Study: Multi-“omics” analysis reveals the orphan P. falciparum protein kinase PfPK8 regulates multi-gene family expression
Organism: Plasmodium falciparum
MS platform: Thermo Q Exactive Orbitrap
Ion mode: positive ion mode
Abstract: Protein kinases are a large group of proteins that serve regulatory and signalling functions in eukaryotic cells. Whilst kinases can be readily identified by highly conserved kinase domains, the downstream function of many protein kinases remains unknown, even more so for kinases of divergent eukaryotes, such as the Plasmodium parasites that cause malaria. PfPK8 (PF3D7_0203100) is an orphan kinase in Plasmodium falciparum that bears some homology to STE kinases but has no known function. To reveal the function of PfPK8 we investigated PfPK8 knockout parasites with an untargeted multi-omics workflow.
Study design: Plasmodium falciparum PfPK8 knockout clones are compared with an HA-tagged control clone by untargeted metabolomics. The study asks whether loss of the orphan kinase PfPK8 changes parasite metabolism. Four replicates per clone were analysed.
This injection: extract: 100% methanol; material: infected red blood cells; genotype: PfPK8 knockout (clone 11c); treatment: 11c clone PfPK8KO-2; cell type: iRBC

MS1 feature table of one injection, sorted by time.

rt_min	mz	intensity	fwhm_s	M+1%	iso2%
14.63	321.166	1.3e5	6	-	-
14.63	351.251	1.2e5	7	-	-
14.63	260.169	1.0e5	12	-	-
14.64	156.093	3.7e5	7	-	-
14.64	485.200	3.2e5	18	-	-
14.64	306.075	2.1e5	10	-	-
14.64	132.088	2.1e5	5	-	-
14.64	235.172	2.1e5	11	-	-
14.64	130.159	1.9e5	16	-	-
14.64	200.102	1.8e5	8	-	-
14.64	462.348	1.5e5	10	-	-
14.64	136.021	1.1e5	4	-	-
14.66	195.080	1.2e6	9	-	-
14.66	274.103	1.0e6	9	11	-
14.66	383.116	8.4e5	7	8	-
14.66	219.027	5.8e5	10	-	-
14.66	145.049	5.1e5	11	-	-
14.66	320.074	3.9e5	7	-	-
14.66	163.060	3.0e5	10	-	-
14.66	300.204	2.4e5	10	-	-
14.66	441.159	2.3e5	8	-	-
14.66	262.068	1.9e5	4	-	-
14.66	156.055	1.8e5	6	-	-
14.66	347.249	1.7e5	17	-	-
14.66	284.127	1.5e5	5	-	-
14.66	329.244	1.4e5	8	-	-
14.66	272.197	1.3e5	13	-	-
14.67	230.095	6.2e5	11	-	-
14.67	195.003	6.0e5	7	-	-
14.67	498.256	5.7e5	9	26	-
14.67	314.108	5.3e5	7	-	-
14.67	129.066	5.0e5	10	-	-
14.67	630.070	3.2e5	6	-	-
14.67	271.104	3.1e5	11	-	-
14.67	350.149	1.8e5	6	-	-
14.69	173.021	1.2e6	11	-	-
14.69	331.254	9.9e5	138	-	-
14.69	110.071	8.8e5	9	-	-
14.69	277.229	8.2e5	45	-	-
14.69	419.178	6.5e5	9	14	-
14.69	328.118	3.2e5	5	-	-
14.69	100.112	2.6e5	4	-	-
14.69	343.306	2.4e5	7	-	-
14.69	214.083	2.3e5	19	-	-
14.70	116.034	1.2e6	10	-	-
14.70	430.229	1.2e6	12	22	-
14.70	267.082	3.9e5	6	-	-
14.70	474.220	3.6e5	8	-	-
14.70	157.074	3.5e5	10	-	-
14.70	162.076	1.8e5	12	-	-
14.70	114.091	1.1e5	34	-	-
14.72	741.126	9.5e5	6	19	-
14.72	378.069	6.9e5	7	-	-
14.72	88.039	6.8e5	8	-	-
14.72	436.746	2.6e5	9	-	-
14.72	491.158	2.4e5	7	-	-
14.73	356.087	7.9e5	7	-	-
14.73	458.081	6.5e5	7	-	-
14.73	339.092	4.9e5	8	-	-
14.73	697.539	2.5e5	28	-	-
14.75	222.029	6.3e5	13	-	-
14.75	86.096	5.5e5	5	-	-
14.77	339.109	5.5e5	8	-	-
14.77	613.296	5.2e5	8	-	-
14.77	974.216	4.8e5	4	-	-
14.77	430.185	4.2e5	11	-	-
14.77	227.677	3.6e5	11	-	-
14.78	608.088	1.2e6	11	-	-
14.78	611.102	6.9e5	11	-	-
14.78	625.115	4.9e5	6	-	-
14.81	428.036	1.1e6	14	-	-
14.81	791.153	1.1e6	7	17	-
14.81	427.106	9.4e5	15	-	-
14.81	339.143	8.6e5	18	-	-
14.83	86.096	9.8e5	7	-	-
14.83	395.161	7.7e5	19	-	-
14.83	144.138	5.3e5	251	-	-
14.83	874.239	5.1e5	8	-	-
14.83	166.062	4.0e5	12	-	-
14.83	91.784	2.4e5	14	-	-
14.84	367.214	4.1e5	10	-	-
14.84	469.659	2.6e5	10	-	-
14.86	691.175	9.3e5	11	-	-
14.86	148.589	5.0e5	6	-	-
14.87	104.107	6.5e5	21	-	-
14.87	250.119	4.6e5	14	-	-
14.87	561.196	4.3e5	7	-	-
14.89	733.271	7.2e5	7	-	-
14.89	483.150	7.2e5	11	-	-
14.89	348.257	6.1e5	6	-	-
14.89	572.185	4.7e5	9	-	-
14.90	296.172	4.0e5	9	-	-
14.92	86.096	6.7e5	6	-	-
14.97	100.076	1.2e6	624	-	-
14.97	446.119	1.0e6	10	-	-
14.97	352.124	6.4e5	8	-	-
14.97	304.162	5.8e5	11	-	-
14.97	402.268	3.8e5	350	-	-
14.98	330.142	1.2e6	10	-	-
14.98	161.096	4.6e5	5	-	-
